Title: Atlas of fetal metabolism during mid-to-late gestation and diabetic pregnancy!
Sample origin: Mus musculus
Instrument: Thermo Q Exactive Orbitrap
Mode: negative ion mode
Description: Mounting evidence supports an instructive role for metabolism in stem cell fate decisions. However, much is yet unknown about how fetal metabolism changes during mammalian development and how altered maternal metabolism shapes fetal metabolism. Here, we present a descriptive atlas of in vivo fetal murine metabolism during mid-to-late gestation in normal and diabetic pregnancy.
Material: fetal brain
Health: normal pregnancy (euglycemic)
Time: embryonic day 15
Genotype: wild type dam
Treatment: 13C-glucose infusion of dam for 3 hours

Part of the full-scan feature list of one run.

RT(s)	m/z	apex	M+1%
648	610.0883	2.4e4	-
648	194.0998	1.7e4	-
648	332.9595	1.3e4	-
648	236.9893	1.1e4	-
648	235.9862	1.1e4	-
648	312.9842	1.1e4	-
651	341.9977	6.3e4	-
651	182.9977	2.7e4	-
651	404.1299	2.7e4	-
651	343.0010	2.6e4	-
651	344.0044	1.4e4	-
651	143.0336	1.4e4	-
651	216.0107	1.4e4	-
651	134.9241	1.1e4	-
654	345.0079	7.2e4	-
654	190.9507	6.6e4	-
654	175.0236	6.5e4	-
654	205.0340	5.7e4	-
654	189.1238	2.9e4	-
654	168.9898	2.3e4	-
654	244.0456	2.0e4	-
654	264.0177	1.9e4	-
654	238.9096	1.6e4	-
654	366.9898	1.1e4	-
654	116.9057	1.1e4	-
658	251.4690	9.7e4	19
658	503.9429	5.5e4	-
658	176.9348	2.7e4	-
658	525.0176	2.7e4	-
658	503.9592	1.9e4	-
658	260.4742	1.8e4	-
658	220.8988	1.2e4	-
658	191.0355	1.1e4	-
661	230.5289	1.5e5	-
661	464.0720	9.4e4	37
661	231.0306	7.8e4	22
661	231.5323	5.9e4	30
661	326.0596	4.6e4	-
661	286.0674	4.5e4	-
661	402.0548	3.2e4	-
661	251.0405	2.1e4	-
661	348.0416	1.4e4	-
665	131.0812	1.1e5	9
665	94.9916	7.1e4	-
665	484.0478	4.7e4	48
665	305.0473	1.9e4	-
665	171.0739	1.3e4	-
665	234.9129	1.1e4	-
665	506.0285	1.1e4	-
665	175.9454	1.0e4	-
669	422.0865	1.1e5	20
669	182.8955	6.1e4	-
669	94.9691	2.0e4	-
669	182.9789	2.0e4	-
669	432.1247	1.7e4	-
669	182.9442	1.6e4	-
672	370.0196	8.2e4	-
672	136.9482	4.5e4	-
672	196.9277	3.6e4	-
672	252.9236	3.5e4	-
672	328.0575	2.8e4	-
672	338.0477	2.4e4	-
672	161.0077	2.4e4	-
672	204.0323	1.3e4	-
672	330.9007	1.1e4	-
672	297.9166	1.1e4	-
676	248.0227	3.8e4	20
676	187.1192	1.8e4	-
676	214.9386	1.6e4	-
676	364.9839	1.1e4	-
679	158.9427	7.9e4	-
679	124.0060	5.0e4	-
679	116.9815	2.1e4	-
679	333.0782	1.4e4	-
679	307.9946	1.1e4	-
679	117.0393	1.1e4	-
682	147.0285	1.5e5	7
682	159.1126	8.1e4	-
682	360.9699	3.8e4	-
682	411.0887	3.5e4	-
682	302.0510	3.4e4	-
682	279.0721	2.6e4	-
682	208.9337	2.2e4	-
682	199.1051	1.9e4	-
682	217.1033	1.5e4	-
682	243.0954	1.2e4	-
682	233.0811	1.1e4	-
682	386.0329	1.0e4	-
686	238.8693	1.2e5	-
686	242.8720	6.1e4	-
686	162.8920	3.1e4	-
686	156.8936	1.9e4	-
686	312.8486	1.7e4	-
686	404.1298	1.3e4	-
686	161.8927	1.2e4	-
686	401.9916	1.2e4	-
686	408.8896	1.1e4	-
686	152.9699	1.1e4	-
689	240.8700	1.6e5	-
689	237.8704	1.0e5	-
689	234.8713	8.7e4	-
689	236.8695	6.1e4	-
689	239.8706	5.8e4	-
689	182.9379	4.4e4	-
689	601.0085	3.6e4	-
689	318.8473	2.7e4	-
689	316.8466	2.3e4	-
689	582.0354	2.0e4	-
689	159.8926	2.0e4	-
689	160.8913	1.9e4	-
689	315.8476	1.9e4	-
689	585.0455	1.9e4	-
689	289.0093	1.7e4	-
689	317.8478	1.6e4	-
689	622.9901	1.6e4	-
689	164.8941	1.4e4	-
689	314.8469	1.4e4	-
689	320.8497	1.2e4	-
689	158.8918	1.2e4	-
689	274.9057	1.1e4	-
693	173.0079	1.3e5	-
693	290.0286	1.8e4	-
693	182.9816	1.4e4	-
693	280.9036	1.3e4	-
697	543.9492	9.6e4	29
697	192.9184	4.2e4	-
697	271.4722	4.1e4	36
697	559.9277	1.2e4	-
700	521.9818	2.0e5	14
700	204.9121	4.4e4	-
700	176.9409	4.3e4	-
700	336.8974	2.8e4	-
700	184.8934	2.7e4	-
700	314.8857	2.2e4	-
700	139.0056	1.8e4	-
700	174.9166	1.7e4	-
700	244.9050	1.6e4	-
700	240.8890	1.5e4	-
700	172.9755	1.2e4	-
700	184.9369	1.1e4	-
704	140.9642	9.1e4	14
704	222.9142	6.3e4	-
704	166.9561	5.3e4	-
704	180.9569	4.8e4	-
704	235.9527	4.8e4	-
704	206.9488	3.5e4	-
704	246.9291	2.7e4	-
704	565.9309	2.4e4	-
704	310.9014	2.0e4	-
704	258.8911	1.9e4	-
704	158.9747	1.7e4	-
704	184.9870	1.7e4	-
704	172.9161	1.5e4	-
704	260.8916	1.4e4	-
704	150.9367	1.4e4	-
704	313.9303	1.2e4	-
704	242.9132	1.2e4	-
704	206.9365	1.1e4	-
704	234.9317	1.0e4	-
707	156.9418	1.3e5	-
707	188.9382	1.1e5	-
707	182.9556	7.0e4	-
707	206.0457	6.4e4	-
707	140.9768	6.1e4	-
707	224.9147	4.8e4	-
707	228.9311	4.5e4	-
707	134.9717	2.9e4	-
707	286.0125	2.6e4	-
707	182.9971	2.4e4	-
707	268.0706	2.3e4	-
707	148.9605	1.9e4	-
707	272.0181	1.6e4	-
707	312.0106	1.6e4	-
707	294.9036	1.6e4	-
707	236.9206	1.6e4	-
707	132.9829	1.6e4	-
707	264.9077	1.5e4	-
707	194.9512	1.5e4	-
707	238.8880	1.4e4	-
707	200.9408	1.3e4	-
707	312.9017	1.3e4	-
707	162.9593	1.2e4	-
707	354.8779	1.1e4	-
707	154.9584	1.1e4	-
707	190.9178	1.1e4	-
711	122.9661	1.7e5	-
711	323.1451	9.9e4	12
711	250.0359	5.4e4	-
711	138.9401	4.1e4	-
711	298.9127	3.4e4	-
711	254.9186	3.3e4	-
711	273.8825	2.9e4	-
711	220.9353	2.5e4	-
711	194.9392	2.5e4	-
711	350.8596	1.9e4	-
711	233.9234	1.5e4	-
711	320.8949	1.4e4	-
711	214.9328	1.1e4	-
711	116.8942	1.1e4	-
711	167.9430	1.1e4	-
714	272.8826	1.5e5	-
714	232.9238	1.0e5	-
714	174.9535	6.5e4	-
714	328.9242	4.8e4	-
714	196.9019	4.3e4	-
714	290.8932	2.6e4	-
714	118.9254	2.6e4	-
714	345.1268	2.1e4	-
714	153.0656	1.4e4	-
714	274.8800	1.2e4	-
714	215.0464	1.1e4	-
714	234.9205	1.0e4	-
718	117.9272	1.0e5	-
718	173.9563	9.0e4	14
718	184.9667	7.6e4	-
718	192.9103	5.5e4	-
718	182.9295	4.8e4	-
718	95.0036	2.0e4	-
718	182.9797	1.9e4	-
718	305.0365	1.9e4	-
718	321.0136	1.7e4	-
718	257.9240	1.1e4	-
721	195.9047	1.7e5	9
721	154.9460	1.1e5	-
721	182.9376	9.5e4	-
721	285.0374	7.1e4	-
721	287.0383	5.7e4	-
721	306.1662	5.3e4	-
721	114.9327	5.3e4	-
721	309.0522	3.5e4	-
721	244.1657	2.9e4	-
721	343.0624	2.7e4	-
721	281.0213	2.6e4	-
721	265.0444	2.6e4	-
721	351.0089	2.3e4	-
721	327.0308	1.9e4	-
721	170.0810	1.8e4	-
721	138.9862	1.5e4	-
721	303.0120	1.4e4	-
721	94.9822	1.2e4	-
721	196.8936	1.2e4	-
721	94.9760	1.1e4	-
721	138.9091	1.1e4	-
724	203.0876	1.6e5	10
724	219.0653	1.6e5	-
724	229.0796	1.6e5	-
724	154.0607	1.1e5	-
724	251.0618	9.7e4	-
724	241.0853	8.0e4	-
724	118.0495	7.9e4	-
724	269.0724	7.3e4	-
724	145.0790	6.7e4	-
724	291.0545	6.7e4	-
724	347.1601	6.6e4	-
724	433.1433	6.6e4	-
724	243.0805	5.9e4	-
724	145.1028	5.7e4	-
724	145.1432	5.4e4	-
724	371.1751	5.2e4	-
724	321.0583	4.6e4	-
724	419.1489	4.6e4	-
724	413.1309	4.6e4	-
724	397.0395	4.3e4	-
724	334.1409	4.1e4	-
724	411.1490	3.6e4	-
724	281.0302	3.4e4	-
724	269.0603	3.4e4	-
724	453.1241	3.0e4	-
724	267.0358	2.9e4	-
724	212.0878	2.6e4	-
724	145.1014	2.6e4	-
724	385.0150	2.6e4	-
724	357.0260	2.4e4	-
724	455.1257	2.3e4	-
724	245.0538	2.1e4	-
724	165.0630	1.8e4	-
724	476.1435	1.8e4	-
724	433.1305	1.7e4	-
724	437.1465	1.5e4	-
724	374.1333	1.5e4	-
724	252.0809	1.3e4	-
724	201.0868	1.3e4	-
724	155.9456	1.2e4	-
724	275.9345	1.1e4	-
724	260.1285	1.0e4	-
728	170.9956	1.3e5	-
728	331.1828	1.2e5	19
728	115.9192	7.1e4	-
728	353.1773	6.7e4	-
728	245.0227	5.6e4	-
728	146.0939	5.6e4	-
728	356.1853	4.6e4	-
728	243.0743	4.6e4	-
728	223.0870	4.3e4	-
728	293.1753	3.8e4	-
728	238.1077	3.2e4	-
728	351.1820	3.1e4	-
728	340.1832	3.0e4	-
728	427.1268	2.8e4	-
728	381.2021	2.8e4	-
728	195.0500	2.7e4	-
728	156.0653	2.2e4	-
728	199.0686	2.2e4	-
728	301.0645	2.0e4	-
728	159.0650	2.0e4	-
728	379.0415	1.8e4	-
728	201.0324	1.8e4	-
728	100.9322	1.7e4	-
728	307.0283	1.6e4	-
728	226.1076	1.5e4	-
728	417.1535	1.5e4	-
728	278.9199	1.3e4	-
728	116.9411	1.3e4	-
728	164.0340	1.2e4	-
731	406.9013	6.0e4	-
731	457.0185	3.5e4	-
731	110.0214	3.3e4	-
731	184.9879	3.3e4	-
731	345.0591	2.4e4	-
731	188.0918	1.8e4	-
731	185.0771	1.4e4	-
734	440.0201	1.5e5	16
734	182.9906	9.5e4	-
734	488.1356	8.3e4	35
734	462.0025	6.8e4	-
734	526.0942	5.7e4	-
734	504.1135	5.4e4	-
734	553.1315	4.8e4	-
734	461.9885	4.4e4	-
734	510.1305	4.4e4	-
734	510.1168	3.9e4	-
734	380.0003	3.8e4	-
734	575.1125	2.2e4	-
734	209.0082	2.0e4	-
734	201.0757	1.3e4	-
734	174.0395	1.2e4	-
738	319.9138	2.1e5	-
738	183.0285	1.2e5	-
738	94.9916	1.1e5	-
738	358.0175	1.1e5	-
738	531.1485	1.0e5	21
738	319.9820	9.0e4	-
738	182.9551	8.4e4	-
738	182.8989	6.4e4	-
738	490.1237	4.9e4	-
738	185.0264	3.7e4	-
738	184.9335	3.3e4	-
738	521.5460	2.6e4	-
738	182.9951	2.4e4	-
738	230.9854	1.6e4	-
738	557.9760	1.5e4	-
738	94.9551	1.4e4	-
738	191.0473	1.3e4	-
738	118.9027	1.3e4	-
738	158.0809	1.2e4	-
738	441.9687	1.1e4	-
741	685.0952	1.7e5	25
741	984.1800	1.5e5	-
741	172.0602	1.4e5	-
741	80.0155	1.3e5	-
741	324.0748	1.2e5	-
741	71.2378	1.2e5	-
741	137.5312	1.2e5	-
741	679.0804	1.2e5	26
741	196.0603	9.2e4	-
741	701.0618	7.8e4	35
741	665.0903	6.7e4	-
741	173.0078	6.5e4	-
741	325.0787	5.7e4	-
741	761.0885	4.8e4	-
741	150.5208	4.6e4	-
741	73.6803	4.3e4	-
741	852.2175	4.1e4	-
741	362.0175	4.0e4	-
741	129.0276	3.6e4	-
741	71.2368	3.6e4	-
741	213.0631	3.3e4	-
741	783.0671	3.0e4	-
741	86.0229	2.8e4	-
741	306.0640	2.7e4	-
741	75.5128	2.2e4	-
741	185.1171	1.4e4	-
741	80.2664	1.4e4	-
741	236.1728	1.4e4	-
741	99.0437	1.2e4	-
741	281.2672	1.1e4	-
741	226.9530	1.1e4	-
744	320.1173	1.9e5	-
744	319.9050	1.6e5	-
744	502.0118	1.6e5	26
744	342.0312	1.5e5	18
744	320.1305	1.5e5	-
744	358.0082	1.3e5	11
744	182.9351	1.1e5	-
744	284.0404	1.0e5	12
744	380.0279	9.9e4	-
744	423.0383	7.2e4	-
744	398.0382	6.7e4	-
744	320.0922	6.7e4	-
744	302.0653	6.0e4	-
